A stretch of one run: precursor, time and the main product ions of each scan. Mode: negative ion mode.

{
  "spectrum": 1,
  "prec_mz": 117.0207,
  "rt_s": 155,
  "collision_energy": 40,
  "peakList": [[117.021, 15], [99.926, 100]]
}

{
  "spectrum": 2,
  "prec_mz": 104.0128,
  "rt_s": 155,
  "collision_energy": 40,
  "peakList": [[104.013, 100], [70.217, 5], [54.298, 5], [51.427, 6]]
}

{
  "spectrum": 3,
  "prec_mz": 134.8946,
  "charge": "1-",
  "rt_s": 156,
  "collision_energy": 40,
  "peakList": [[134.895, 100], [120.022, 2], [108.040, 1], [108.032, 7], [99.926, 4], [93.035, 4], [93.021, 7], [92.026, 4], [66.010, 13], [55.073, 1]]
}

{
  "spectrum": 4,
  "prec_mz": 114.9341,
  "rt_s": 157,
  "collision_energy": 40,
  "peakList": [[114.934, 100], [99.926, 12], [97.931, 24], [86.955, 6], [84.939, 9], [71.051, 8], [70.995, 4]]
}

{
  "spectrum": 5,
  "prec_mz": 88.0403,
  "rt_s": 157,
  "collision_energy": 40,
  "peakList": [[88.040, 100], [55.365, 4]]
}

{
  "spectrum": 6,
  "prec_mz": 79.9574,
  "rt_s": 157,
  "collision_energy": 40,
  "peakList": [[80.002, 100], [79.957, 99]]
}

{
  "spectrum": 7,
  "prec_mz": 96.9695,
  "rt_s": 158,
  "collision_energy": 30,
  "peakList": [[96.969, 50], [78.959, 100]]
}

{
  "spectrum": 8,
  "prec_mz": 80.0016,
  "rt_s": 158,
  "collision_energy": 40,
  "peakList": [[80.002, 100], [73.973, 2], [59.623, 2], [57.679, 2]]
}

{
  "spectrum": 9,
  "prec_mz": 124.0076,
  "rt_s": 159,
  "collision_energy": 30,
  "peakList": [[124.007, 100], [79.958, 21], [70.877, 8], [67.926, 8]]
}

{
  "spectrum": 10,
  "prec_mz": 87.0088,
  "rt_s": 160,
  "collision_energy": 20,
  "peakList": [[87.009, 100], [60.510, 12]]
}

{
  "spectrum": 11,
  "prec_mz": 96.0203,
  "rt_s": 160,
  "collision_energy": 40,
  "peakList": [[96.020, 100], [87.699, 2], [77.970, 3], [63.602, 3], [50.647, 3]]
}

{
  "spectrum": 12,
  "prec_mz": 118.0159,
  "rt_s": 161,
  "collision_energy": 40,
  "peakList": [[118.016, 100], [100.926, 52], [90.010, 30], [66.010, 7], [62.992, 4]]
}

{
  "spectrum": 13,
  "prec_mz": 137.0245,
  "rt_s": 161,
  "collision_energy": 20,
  "peakList": [[137.024, 31], [93.046, 100], [93.035, 42]]
}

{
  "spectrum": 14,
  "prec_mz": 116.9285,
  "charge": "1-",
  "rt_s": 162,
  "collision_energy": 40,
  "peakList": [[100.926, 100], [90.010, 38], [87.931, 5], [80.937, 5], [66.010, 7]]
}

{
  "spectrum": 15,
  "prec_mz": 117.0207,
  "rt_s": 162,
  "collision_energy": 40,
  "peakList": [[117.021, 20], [99.926, 100]]
}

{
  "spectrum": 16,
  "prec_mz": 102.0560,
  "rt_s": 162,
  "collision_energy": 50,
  "peakList": [[102.056, 100], [71.449, 41]]
}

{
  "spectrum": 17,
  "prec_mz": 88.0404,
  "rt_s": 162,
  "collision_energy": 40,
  "peakList": [[88.040, 100], [58.044, 4]]
}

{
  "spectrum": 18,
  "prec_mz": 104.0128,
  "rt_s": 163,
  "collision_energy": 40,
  "peakList": [[104.013, 100], [75.857, 7]]
}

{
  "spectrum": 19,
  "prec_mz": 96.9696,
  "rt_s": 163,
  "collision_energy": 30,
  "peakList": [[96.970, 56], [78.959, 100], [73.073, 15], [55.011, 20], [54.046, 20]]
}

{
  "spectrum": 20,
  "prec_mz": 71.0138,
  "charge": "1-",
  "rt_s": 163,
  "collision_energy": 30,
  "peakList": [[71.014, 100], [68.742, 5]]
}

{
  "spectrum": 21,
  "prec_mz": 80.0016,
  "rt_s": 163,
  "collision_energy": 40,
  "peakList": [[80.002, 100], [60.379, 3], [57.437, 2]]
}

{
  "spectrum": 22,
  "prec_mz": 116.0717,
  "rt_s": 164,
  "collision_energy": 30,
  "peakList": [[116.072, 79], [99.926, 100]]
}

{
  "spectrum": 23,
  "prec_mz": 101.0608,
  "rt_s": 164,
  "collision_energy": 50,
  "peakList": [[101.061, 100], [55.019, 33]]
}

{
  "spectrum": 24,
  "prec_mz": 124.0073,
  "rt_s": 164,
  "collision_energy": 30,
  "peakList": [[124.007, 100], [79.958, 25]]
}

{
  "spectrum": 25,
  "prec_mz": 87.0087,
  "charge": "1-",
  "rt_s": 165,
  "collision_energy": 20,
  "peakList": [[87.045, 6], [87.020, 22], [87.009, 75], [87.003, 100]]
}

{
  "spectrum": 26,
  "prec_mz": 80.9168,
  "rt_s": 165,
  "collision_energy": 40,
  "peakList": [[81.005, 1], [80.965, 1], [80.917, 100]]
}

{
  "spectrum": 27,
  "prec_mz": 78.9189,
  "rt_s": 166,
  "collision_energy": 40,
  "peakList": [[79.018, 3], [78.959, 2], [78.919, 100]]
}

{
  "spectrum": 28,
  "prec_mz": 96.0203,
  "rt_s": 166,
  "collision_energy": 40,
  "peakList": [[96.020, 100], [70.033, 2], [65.829, 2], [56.688, 3]]
}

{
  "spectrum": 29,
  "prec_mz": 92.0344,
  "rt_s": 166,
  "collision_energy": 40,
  "peakList": [[92.035, 100], [90.019, 1], [74.024, 2], [66.010, 4], [65.015, 4]]
}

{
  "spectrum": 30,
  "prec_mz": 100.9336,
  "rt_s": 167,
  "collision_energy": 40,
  "peakList": [[101.061, 9], [101.024, 3], [100.960, 4], [100.946, 14], [100.934, 100], [99.926, 10]]
}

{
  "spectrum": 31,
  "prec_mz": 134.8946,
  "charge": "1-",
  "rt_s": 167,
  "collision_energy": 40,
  "peakList": [[134.895, 100], [120.022, 1], [115.021, 7], [108.032, 3], [99.926, 5], [93.889, 1], [93.021, 4], [92.025, 3], [66.010, 8]]
}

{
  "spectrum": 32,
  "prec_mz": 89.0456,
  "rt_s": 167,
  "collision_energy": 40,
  "peakList": [[89.047, 40], [87.009, 77], [71.014, 100]]
}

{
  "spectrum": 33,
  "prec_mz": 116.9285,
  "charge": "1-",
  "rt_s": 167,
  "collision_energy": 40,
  "peakList": [[100.926, 100], [90.010, 77], [66.010, 12], [56.259, 7]]
}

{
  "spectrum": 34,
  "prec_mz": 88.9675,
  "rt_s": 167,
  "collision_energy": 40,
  "peakList": [[87.009, 71], [71.014, 100]]
}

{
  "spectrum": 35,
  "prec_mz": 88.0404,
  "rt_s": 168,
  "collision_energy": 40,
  "peakList": [[88.040, 100], [71.014, 19], [59.014, 3]]
}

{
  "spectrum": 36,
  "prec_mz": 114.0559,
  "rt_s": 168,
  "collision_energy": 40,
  "peakList": [[114.056, 100], [97.931, 47]]
}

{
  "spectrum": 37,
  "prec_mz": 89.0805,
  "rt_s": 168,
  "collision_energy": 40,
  "peakList": [[87.009, 81], [71.014, 100]]
}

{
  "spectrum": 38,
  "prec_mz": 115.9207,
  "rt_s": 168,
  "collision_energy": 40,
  "peakList": [[115.921, 100], [99.926, 28], [96.869, 1]]
}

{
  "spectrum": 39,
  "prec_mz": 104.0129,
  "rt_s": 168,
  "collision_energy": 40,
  "peakList": [[104.013, 100], [60.017, 99], [59.014, 99]]
}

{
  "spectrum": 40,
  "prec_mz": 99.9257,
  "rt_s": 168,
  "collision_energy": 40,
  "peakList": [[99.926, 100], [88.818, 3], [62.616, 2]]
}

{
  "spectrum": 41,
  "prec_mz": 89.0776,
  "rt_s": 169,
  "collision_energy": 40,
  "peakList": [[87.009, 68], [71.014, 100]]
}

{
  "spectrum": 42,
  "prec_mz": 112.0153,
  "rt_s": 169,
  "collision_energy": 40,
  "peakList": [[112.015, 100], [68.002, 39]]
}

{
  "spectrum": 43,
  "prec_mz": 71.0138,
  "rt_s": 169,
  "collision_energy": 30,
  "peakList": [[71.014, 100], [61.772, 2]]
}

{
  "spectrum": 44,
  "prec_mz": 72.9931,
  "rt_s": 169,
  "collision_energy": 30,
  "peakList": [[72.993, 100], [59.346, 26]]
}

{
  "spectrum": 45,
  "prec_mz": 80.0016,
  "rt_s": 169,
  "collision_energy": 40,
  "peakList": [[80.002, 100], [79.957, 3], [79.043, 3]]
}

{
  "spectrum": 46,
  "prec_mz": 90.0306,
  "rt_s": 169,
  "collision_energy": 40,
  "peakList": [[90.028, 100], [88.012, 1], [72.017, 2]]
}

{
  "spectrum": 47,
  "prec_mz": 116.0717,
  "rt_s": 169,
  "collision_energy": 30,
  "peakList": [[116.072, 92], [99.926, 100]]
}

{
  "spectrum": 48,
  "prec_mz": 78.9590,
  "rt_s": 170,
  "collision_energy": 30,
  "peakList": [[78.959, 100], [61.854, 15]]
}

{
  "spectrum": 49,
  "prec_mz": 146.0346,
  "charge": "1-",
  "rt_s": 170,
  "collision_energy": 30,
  "peakList": [[118.070, 79], [113.785, 100], [108.144, 87], [52.435, 87]]
}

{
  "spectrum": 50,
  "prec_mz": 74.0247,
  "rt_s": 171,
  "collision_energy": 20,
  "peakList": [[74.025, 100], [73.798, 5]]
}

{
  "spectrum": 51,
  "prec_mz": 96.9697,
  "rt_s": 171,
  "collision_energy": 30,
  "peakList": [[96.970, 70], [78.959, 100]]
}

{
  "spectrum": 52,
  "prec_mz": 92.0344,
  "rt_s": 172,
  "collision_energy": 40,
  "peakList": [[92.035, 100], [66.010, 12], [65.015, 11]]
}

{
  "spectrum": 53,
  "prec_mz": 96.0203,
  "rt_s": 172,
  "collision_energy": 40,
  "peakList": [[96.020, 100], [81.244, 3]]
}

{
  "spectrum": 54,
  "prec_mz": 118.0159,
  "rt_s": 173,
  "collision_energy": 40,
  "peakList": [[118.016, 100], [100.926, 17], [90.010, 35], [70.924, 4], [66.010, 8]]
}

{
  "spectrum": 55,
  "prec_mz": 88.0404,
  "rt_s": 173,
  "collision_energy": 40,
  "peakList": [[88.040, 100], [71.014, 6], [59.360, 3], [51.838, 3]]
}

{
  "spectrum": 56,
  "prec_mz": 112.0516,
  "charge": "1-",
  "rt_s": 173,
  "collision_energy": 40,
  "peakList": [[80.799, 80], [60.443, 87], [52.232, 100]]
}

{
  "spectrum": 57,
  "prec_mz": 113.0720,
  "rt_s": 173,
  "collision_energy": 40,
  "peakList": [[113.072, 4], [85.029, 16], [68.996, 100], [64.887, 3], [50.896, 3]]
}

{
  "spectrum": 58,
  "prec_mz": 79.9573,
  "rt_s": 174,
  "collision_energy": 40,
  "peakList": [[79.957, 100], [67.253, 5]]
}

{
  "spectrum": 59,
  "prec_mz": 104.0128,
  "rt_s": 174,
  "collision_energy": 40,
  "peakList": [[104.013, 100], [102.175, 4], [74.033, 15], [63.321, 5], [59.547, 5], [58.565, 5]]
}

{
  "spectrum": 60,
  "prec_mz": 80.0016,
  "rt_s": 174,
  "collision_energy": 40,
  "peakList": [[80.002, 100], [58.357, 3]]
}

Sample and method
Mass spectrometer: Thermo Orbitrap Exploris 120
Preparation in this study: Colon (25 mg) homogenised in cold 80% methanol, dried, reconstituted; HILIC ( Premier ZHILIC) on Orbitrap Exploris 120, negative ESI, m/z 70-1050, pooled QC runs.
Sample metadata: run type: pooled QC; chromatography: HILIC; Premier ZHILIC column (2.1 × 100 mm, 1.7 μm); material: Colon
Project: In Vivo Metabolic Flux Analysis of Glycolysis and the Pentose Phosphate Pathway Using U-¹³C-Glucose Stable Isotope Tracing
